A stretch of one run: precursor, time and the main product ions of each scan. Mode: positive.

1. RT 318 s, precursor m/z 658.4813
productMz: [99.0782,117.0894,118.0884,157.1231,165.0850,175.1298,217.0732,233.1722,234.1812,251.1691,253.1465,259.1130,269.0943,290.2007,290.8888,291.2177,309.2346,367.2742,390.2237,401.2276,407.2958,408.3111,426.3065,431.9831,512.8140,530.9776,579.9445,658.4899]
relInt: [9,100,7,8,6,79,7,18,6,8,6,6,8,6,6,16,17,7,6,6,7,7,6,6,7,7,10,6]

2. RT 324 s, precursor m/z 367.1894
productMz: [101.0616,131.0531,220.0838,220.9569,260.8859,281.9313,299.1669,324.0869,345.2029,361.1313,362.8897,367.1903]
relInt: [10,7,5,8,6,12,8,6,6,9,6,100]

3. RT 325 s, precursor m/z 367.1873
productMz: [109.0653,137.1004,155.1025,157.0652,186.0310,194.9112,202.0958,255.9300,262.9048,283.0826,296.9821,305.0296,311.1929,322.8781,336.1667,367.1853]
relInt: [9,10,7,6,7,10,9,6,7,9,11,7,7,6,11,100]

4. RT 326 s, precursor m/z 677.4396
productMz: [89.0591,116.0773,159.1033,175.1402,216.1304,372.9168,381.9046,383.2136,404.2570,440.8785,446.9357,463.1969,502.9101,513.9716,539.3367,556.5948,607.1321,617.0176,627.0147,629.9990,633.7159,639.1846,643.5063,657.4763,667.2693,674.2506,674.5013,677.4424]
relInt: [10,11,9,7,9,7,7,12,9,9,7,10,18,9,7,10,7,9,8,8,7,10,8,13,10,7,14,100]

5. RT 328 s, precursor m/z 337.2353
productMz: [92.9671,97.1013,156.0539,193.1344,199.1095,233.1253,245.1332,273.2354,278.9889,281.2342,297.9225,311.3655,317.6818,319.2744,335.1620,337.2337]
relInt: [6,7,8,11,7,8,7,8,9,7,5,9,9,6,70,100]

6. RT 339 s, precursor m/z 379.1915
productMz: [113.9680,133.0881,137.0029,154.0752,165.0568,166.9993,194.9983,209.1005,210.8922,217.0806,229.2140,245.9371,286.9076,296.8894,323.1249,328.8660,332.2243,337.0224,349.2206,349.3568,377.2157,379.1889]
relInt: [5,5,3,4,4,4,4,6,4,6,6,4,3,3,4,3,4,3,7,3,4,100]

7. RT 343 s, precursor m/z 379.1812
productMz: [85.0284,89.0582,92.9446,228.0696,239.1560,250.8949,291.1446,313.2092,327.0222,332.1263,336.8921,337.1559,355.1578,361.2372]
relInt: [89,44,67,61,78,44,75,47,72,100,58,83,56,75]

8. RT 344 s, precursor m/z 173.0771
productMz: [90.9010,148.9811,149.9393,173.0782]
relInt: [7,24,11,100]

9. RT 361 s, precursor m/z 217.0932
productMz: [86.1001,187.0733,195.0287]
relInt: [100,67,88]

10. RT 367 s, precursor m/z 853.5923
productMz: [117.0938,132.9623,142.9525,175.1323,179.0190,321.1337,330.1675,349.1059,446.8616,494.9277,542.2819,600.3544,625.0042,646.9613,653.2289,711.6953,724.8644,755.4432,769.0024,792.8561,805.3477,808.4427,812.1183,841.0480,849.6317,849.8256,850.6343,853.5939]
relInt: [12,9,10,7,12,7,7,8,8,7,6,11,7,9,10,8,7,9,8,9,9,8,13,10,11,10,27,100]

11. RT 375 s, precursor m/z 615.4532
productMz: [109.1008,133.0888,147.1144,151.0039,204.9769,212.9164,227.2007,227.9856,228.1867,237.0009,243.9337,246.9208,248.8653,255.2333,265.9493,274.9390,280.2578,299.2506,309.9531,372.8535,380.1818,523.1849,574.0321,595.2388,596.4428,597.3948,613.4259,615.4547]
relInt: [8,8,7,10,8,9,100,9,7,13,10,8,7,8,11,15,9,6,9,7,8,7,10,8,7,11,8,19]

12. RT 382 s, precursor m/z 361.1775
productMz: [107.0848,117.0664,118.0654,131.0862,138.8553,139.0254,173.0668,194.1264,201.0806,240.9024,319.1935,335.2757,354.2928,359.2113,361.1806]
relInt: [9,7,10,8,9,9,9,5,6,7,8,8,6,7,100]

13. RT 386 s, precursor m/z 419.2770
productMz: [201.7717,203.0851,252.1623,259.0878,293.1350,311.1162,358.2460,371.9619,381.3502,395.1866,417.1690,419.2739]
relInt: [11,7,4,4,8,4,4,5,8,4,5,100]

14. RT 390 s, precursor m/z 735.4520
productMz: [87.0410,131.0377,139.1058,261.0150,313.2000,347.1866,369.1385,407.2219,408.6544,428.2675,476.9288,480.8919,550.9993,591.5343,592.3372,592.5386,593.5432,593.7570,622.0426,631.4116,670.7820,687.0214,689.4477,697.9084,732.5042,732.5433,733.5608,735.4526]
relInt: [10,9,8,10,9,8,8,10,12,9,12,8,8,65,8,55,22,8,8,18,11,8,19,12,25,27,14,100]

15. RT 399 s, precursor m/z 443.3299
productMz: [117.0824,263.1263,289.0215,309.2502,328.9506,350.9789,423.3429,429.8180,441.1700,441.2267,441.2654,443.3344]
relInt: [8,8,5,6,6,5,4,6,4,10,8,100]

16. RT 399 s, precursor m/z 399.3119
productMz: [99.0818,99.9836,221.0235,316.1265,356.2204,376.0056,379.3098,383.2542,399.3065]
relInt: [11,10,6,7,7,9,14,7,100]

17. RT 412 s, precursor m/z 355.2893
productMz: [75.0277,79.0212,111.1221,127.0965,135.0827,142.9959,145.1040,242.9140,259.9035,272.2595,289.2627,295.2863,296.2847,313.2950,315.2999,331.2560,331.3099,332.3058,349.3068,351.8047,353.2784]
relInt: [30,23,16,20,20,17,20,13,15,13,14,30,18,13,18,17,100,28,23,16,23]

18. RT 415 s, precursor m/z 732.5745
productMz: [87.0436,89.0611,165.1680,175.0354,179.1826,186.1132,272.9702,282.2802,297.2830,314.2760,372.7617,432.7273,496.8081,564.0548,569.3531,591.4637,591.5325,592.3132,592.4597,592.5328,593.5479,638.9129,655.3776,715.0531,729.5211,730.2156,730.5056,730.6912]
relInt: [11,9,8,8,9,9,7,8,10,8,7,7,8,8,8,10,100,15,16,33,29,10,8,9,10,8,9,7]

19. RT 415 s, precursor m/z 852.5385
productMz: [117.0875,175.0732,209.1227,255.2310,273.0179,335.1464,361.9294,456.6536,526.3625,581.1246,591.4930,592.5394,600.9645,718.1075,805.4626,805.5173,808.4094,809.0285,825.8552,836.4346,848.5500,849.6477,852.5338]
relInt: [31,23,35,30,22,20,20,25,23,27,23,21,27,20,22,70,23,27,31,21,26,30,100]

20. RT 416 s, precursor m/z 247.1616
productMz: [124.0877,206.1359,212.1442,221.1508,235.0278]
relInt: [100,8,9,11,11]

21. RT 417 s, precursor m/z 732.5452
productMz: [117.0915,123.1290,196.1558,315.0121,322.3148,353.3088,399.3740,591.5375,592.4896,592.5449,593.5341,593.5718,648.9570,692.9316,732.5453]
relInt: [5,4,5,6,9,4,6,100,6,13,6,4,5,5,11]

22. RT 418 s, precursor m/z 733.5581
productMz: [88.0478,109.0989,173.0980,190.1097,199.0176,256.2359,300.0542,313.1440,322.2559,322.3080,338.2479,356.2755,366.2525,440.0233,558.9824,589.5200,590.9969,591.5300,592.5351,593.5383,665.6119,678.1500,698.6664,730.4866,730.5190,731.2014,731.5325,733.5490]
relInt: [5,5,7,5,7,4,5,4,5,5,6,6,5,5,5,5,5,100,54,20,5,5,5,7,9,5,8,21]

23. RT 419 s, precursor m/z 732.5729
productMz: [83.0842,97.0977,135.0032,220.1072,221.1502,239.2406,279.2739,282.2834,294.2705,311.2975,321.7885,346.2747,362.9011,519.9929,539.2720,574.0925,591.5347,592.5417,593.5450,594.5355,651.9460,729.5531,730.2501,730.5451]
relInt: [6,5,5,6,5,7,4,6,5,5,7,6,5,6,5,4,100,66,7,4,5,4,6,6]

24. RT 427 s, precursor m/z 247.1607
productMz: [108.0579,124.0587,124.0883,125.0873,148.0857,188.1538,189.1019,206.1369,212.1508,216.0819,247.1609]
relInt: [8,7,100,7,7,6,9,9,10,7,9]

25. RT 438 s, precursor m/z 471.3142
productMz: [140.0694,156.0433,175.1186,179.1168,199.9601,218.1350,237.7327,300.9739,305.1409,391.8448,399.2532,415.2645,431.2184,456.3525,468.4687,469.2801,469.3569]
relInt: [75,50,55,65,55,45,77,62,100,62,57,52,82,45,72,72,60]

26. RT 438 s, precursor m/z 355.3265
productMz: [75.0240,93.0375,95.0090,99.0649,113.0721,117.0737,126.1317,129.0750,131.0887,135.1155,200.8608,242.0455,258.1398,291.2549,313.2956,314.2935,331.2463,331.3038,332.3082,333.3044,335.3026,338.3312,344.2596,349.3051,350.3230,353.1600,353.2704,355.3301]
relInt: [9,12,8,11,12,11,12,12,32,10,8,16,8,8,20,14,23,100,42,8,11,10,11,14,9,12,11,17]

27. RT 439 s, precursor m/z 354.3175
productMz: [77.0044,79.0196,85.0466,85.1028,95.0136,99.0572,117.0730,124.1187,131.0878,145.1038,147.0807,148.0881,149.0135,177.1379,206.1442,230.1466,283.2749,299.2622,313.2944,314.2668,330.9070,331.3039,332.3045,336.3153,337.2595,349.3163,352.2508,354.3163]
relInt: [7,8,12,6,16,14,15,8,7,7,14,7,5,10,7,7,6,6,27,5,4,100,15,11,5,7,6,37]

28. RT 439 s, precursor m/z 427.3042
productMz: [161.0610,219.9105,242.9905,284.8034,287.8127,307.1934,338.1843,385.2539,389.0945,399.3361,408.2938,425.2068,425.2679,427.3044]
relInt: [6,10,6,6,10,6,8,7,5,8,6,7,7,100]

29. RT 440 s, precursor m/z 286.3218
productMz: [85.0980,100.0746,118.1261,142.0799,145.9067,163.1427,225.0498,270.1641,284.2960]
relInt: [48,76,81,100,69,38,67,62,60]

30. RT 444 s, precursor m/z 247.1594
productMz: [107.0603,107.9673,124.0867,148.0854,165.1138,206.1396,207.0509,215.1180]
relInt: [7,7,100,13,11,18,5,6]

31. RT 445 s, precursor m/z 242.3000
productMz: [82.9470,85.1006,113.1342,134.0788]
relInt: [11,100,22,18]

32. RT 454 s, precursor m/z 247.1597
productMz: [124.0874,125.0925,148.0889,165.1128,186.9149,189.1139,203.1399,206.0910,207.1442,211.1325,213.9398,218.0717,221.1465]
relInt: [100,7,14,21,14,7,9,6,13,5,7,12,12]

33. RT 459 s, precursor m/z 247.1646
productMz: [124.0868,126.1397,148.0824,161.0962,165.1131,166.1087,202.1031,247.1664]
relInt: [100,7,7,5,6,7,8,11]

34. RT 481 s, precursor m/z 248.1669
productMz: [124.0865,125.0926,148.0882,165.1138,189.1104,206.1421,212.1510,221.1485]
relInt: [100,5,5,11,6,4,5,5]

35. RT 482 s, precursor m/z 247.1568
productMz: [124.0856,125.0886,148.0894,165.1159,173.0261,206.1383,207.1220,226.9574,247.1593]
relInt: [100,7,9,10,8,8,5,11,13]

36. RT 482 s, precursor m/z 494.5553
productMz: [87.0423,97.1019,98.9834,124.1109,138.0588,161.8199,203.1261,283.1633,297.3068,364.1759,435.3166,449.3202,453.3456,454.3461,464.9955,491.4092,492.4880,494.5606]
relInt: [10,10,8,10,9,11,8,5,6,6,9,7,5,10,8,5,6,100]

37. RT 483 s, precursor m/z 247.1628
productMz: [124.0861,125.0854,165.1166,183.1144,189.1150,206.1426,221.1567]
relInt: [100,5,5,4,5,6,12]

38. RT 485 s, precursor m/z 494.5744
productMz: [86.0698,87.0422,98.9806,112.0889,117.0988,180.9136,182.8932,185.1212,206.1293,253.1198,267.1838,272.2749,311.2826,315.2881,317.1736,325.1015,336.0785,375.2942,435.3567,438.6988,449.2733,454.3411,476.3626,480.3666,491.2917,492.3975,494.5688]
relInt: [6,7,10,4,9,7,6,6,5,7,8,12,9,5,5,5,6,5,3,3,6,8,4,5,6,6,100]

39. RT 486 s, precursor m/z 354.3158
productMz: [75.0223,87.0221,113.0796,117.0763,122.0721,131.0911,133.9872,137.1194,141.1083,147.0813,149.0994,163.0762,198.8632,225.2020,230.1413,234.1292,248.2095,284.8136,313.2585,313.2878,331.2379,331.2592,331.3043,331.9156,332.3089,349.3094,352.0024,354.3209]
relInt: [12,9,8,9,8,14,7,12,8,21,9,8,9,10,7,8,8,8,12,17,6,8,100,8,40,20,6,80]

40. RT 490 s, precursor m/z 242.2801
productMz: [85.0996,87.0282,115.0676,166.0548,242.2830]
relInt: [13,3,4,4,100]

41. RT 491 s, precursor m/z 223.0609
productMz: [95.0881,135.1201,142.9420,155.9744,156.9902,190.9977,200.9711,205.2037,206.1964,209.0125]
relInt: [47,58,55,32,72,38,100,47,43,40]

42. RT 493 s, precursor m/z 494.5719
productMz: [98.9831,123.1159,187.0311,199.1707,206.9044,231.1470,242.2810,247.2406,251.0072,269.2966,375.2470,402.8334,404.1949,420.2425,454.3334,491.4396,492.4800,494.5695]
relInt: [17,8,6,9,6,14,7,6,10,6,6,7,8,6,8,8,9,100]

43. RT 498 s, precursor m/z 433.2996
productMz: [98.9445,98.9845,116.9957,121.1013,133.0940,179.0002,179.0720,180.1880,196.1003,196.9745,198.0119,198.9998,214.0026,214.9855,282.1103,369.1160,430.4276,431.2650,431.3514]
relInt: [7,100,14,8,7,11,7,9,7,7,10,5,7,7,6,7,7,7,15]

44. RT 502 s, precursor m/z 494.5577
productMz: [98.9833,122.0178,133.1007,139.1080,155.0115,202.0422,267.1702,317.3592,358.7807,373.2205,437.2030,475.4018,491.3162,491.3910,492.4983,494.5608]
relInt: [5,3,7,6,10,3,5,7,5,7,7,5,4,5,5,100]

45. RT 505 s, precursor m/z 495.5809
productMz: [87.0438,98.9819,101.1011,229.0466,255.1647,267.1669,324.9199,387.0850,423.3335,451.3214,476.3985,490.8618,491.2229,492.4759,492.5388,492.9939,493.2688]
relInt: [44,60,100,44,53,53,47,89,38,42,67,49,40,42,49,49,69]

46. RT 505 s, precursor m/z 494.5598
productMz: [87.0450,98.9828,107.0484,109.0530,133.0872,178.0899,239.0022,242.2862,267.1628,269.2950,271.2566,405.1761,486.2986,492.5125,492.5511,492.8605,494.5672]
relInt: [4,11,4,5,3,4,4,2,3,4,3,3,5,2,2,5,100]

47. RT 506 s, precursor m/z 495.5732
productMz: [153.0028,156.1374,203.1311,209.0866,239.1286,261.1324,301.2741,309.1693,325.1411,368.7102,406.4073,436.2751,450.6643,493.2266,493.2649,493.4964,493.5509,495.5680]
relInt: [14,19,17,13,15,12,13,17,25,13,10,20,12,14,12,11,36,100]

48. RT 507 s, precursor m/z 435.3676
productMz: [98.9844,137.0955,168.1409,171.0122,173.0124,194.9947,196.9755,197.0114,210.9902,213.0047,214.9935,267.1032,267.1812,299.1026,378.1945,415.4350,433.1754,433.2995,433.4037]
relInt: [100,5,7,6,8,18,7,8,5,8,8,6,14,5,7,8,7,18,8]

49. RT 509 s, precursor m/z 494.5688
productMz: [89.0565,98.9856,116.9919,198.0618,237.0397,267.2764,362.7250,390.3812,439.8126,451.1226,453.3496,492.5095,492.5444,494.5691]
relInt: [6,4,4,5,5,5,6,5,9,5,5,5,4,100]

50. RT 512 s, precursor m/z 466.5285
productMz: [89.0583,99.0817,107.0877,162.9058,181.1538,206.1105,214.2511,217.1964,226.0462,230.1659,239.1459,243.1907,269.9738,344.1862,348.2218,356.1859,419.2264,455.7293,464.1188,466.5327]
relInt: [9,10,7,11,11,8,8,8,6,7,5,7,9,6,14,9,10,7,9,100]

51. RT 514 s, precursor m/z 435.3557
productMz: [85.1028,98.9837,99.0447,116.9924,161.9818,195.0007,198.9926,213.0066,214.9818,281.1024,283.0933,318.2935,375.1954,433.2950]
relInt: [4,100,4,12,5,4,8,8,4,9,5,4,5,15]

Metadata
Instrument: maXis
Study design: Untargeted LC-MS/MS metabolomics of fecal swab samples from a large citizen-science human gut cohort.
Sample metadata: run type: blank
Data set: AmericanGut3K dataset
Keywords: Fecal
